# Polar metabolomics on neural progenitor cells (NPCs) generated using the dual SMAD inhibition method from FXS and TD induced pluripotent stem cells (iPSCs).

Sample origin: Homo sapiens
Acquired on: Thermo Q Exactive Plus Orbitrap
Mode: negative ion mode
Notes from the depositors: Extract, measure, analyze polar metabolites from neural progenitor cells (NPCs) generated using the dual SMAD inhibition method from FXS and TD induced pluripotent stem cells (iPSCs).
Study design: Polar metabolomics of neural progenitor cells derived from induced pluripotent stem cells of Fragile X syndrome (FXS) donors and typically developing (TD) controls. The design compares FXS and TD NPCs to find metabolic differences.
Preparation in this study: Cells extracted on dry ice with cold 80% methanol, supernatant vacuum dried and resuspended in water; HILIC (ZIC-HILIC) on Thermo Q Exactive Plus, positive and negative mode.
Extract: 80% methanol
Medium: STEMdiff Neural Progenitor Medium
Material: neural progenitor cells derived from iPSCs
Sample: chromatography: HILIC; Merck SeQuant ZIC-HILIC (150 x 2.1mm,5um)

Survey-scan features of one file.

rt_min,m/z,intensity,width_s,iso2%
4.87,143.045,1.5e5,6,-
4.87,178.098,1.4e5,7,-
4.90,115.014,7.6e5,40,-
4.90,112.003,2.8e5,47,-
4.90,154.025,2.4e5,31,-
4.90,120.032,2.0e5,11,-
4.90,150.022,2.0e5,10,-
4.90,145.059,2.0e5,11,-
4.90,181.072,1.9e5,9,-
4.90,199.098,1.8e5,9,-
4.90,217.109,1.8e5,11,-
4.90,109.998,1.3e5,6,-
4.90,267.111,1.3e5,9,-
4.92,76.003,8.4e5,30,-
4.92,101.982,2.2e5,14,-
4.92,101.034,1.9e5,17,-
4.92,162.041,1.7e5,10,-
4.92,163.050,1.5e5,10,-
4.99,129.045,2.4e5,16,-
4.99,186.041,2.2e5,6,-
4.99,232.924,1.7e5,31,-
4.99,300.121,1.4e5,36,-
4.99,229.092,1.3e5,6,-
5.01,162.959,3.0e5,23,-
5.01,179.093,1.8e5,14,-
5.01,96.019,1.3e5,11,-
5.04,116.034,8.3e5,26,-
5.04,174.049,2.4e5,7,-
5.04,336.899,2.1e5,37,-
5.04,126.066,1.7e5,9,-
5.04,148.087,1.6e5,21,-
5.06,91.039,2.7e5,30,-
5.06,143.081,1.4e5,7,-
5.06,120.032,1.3e5,10,-
5.09,117.019,9.1e5,10,-
5.09,199.037,5.0e5,19,-
5.09,292.140,2.5e5,20,-
5.09,271.095,2.4e5,34,-
5.09,141.019,2.4e5,13,-
5.09,147.074,2.3e5,10,-
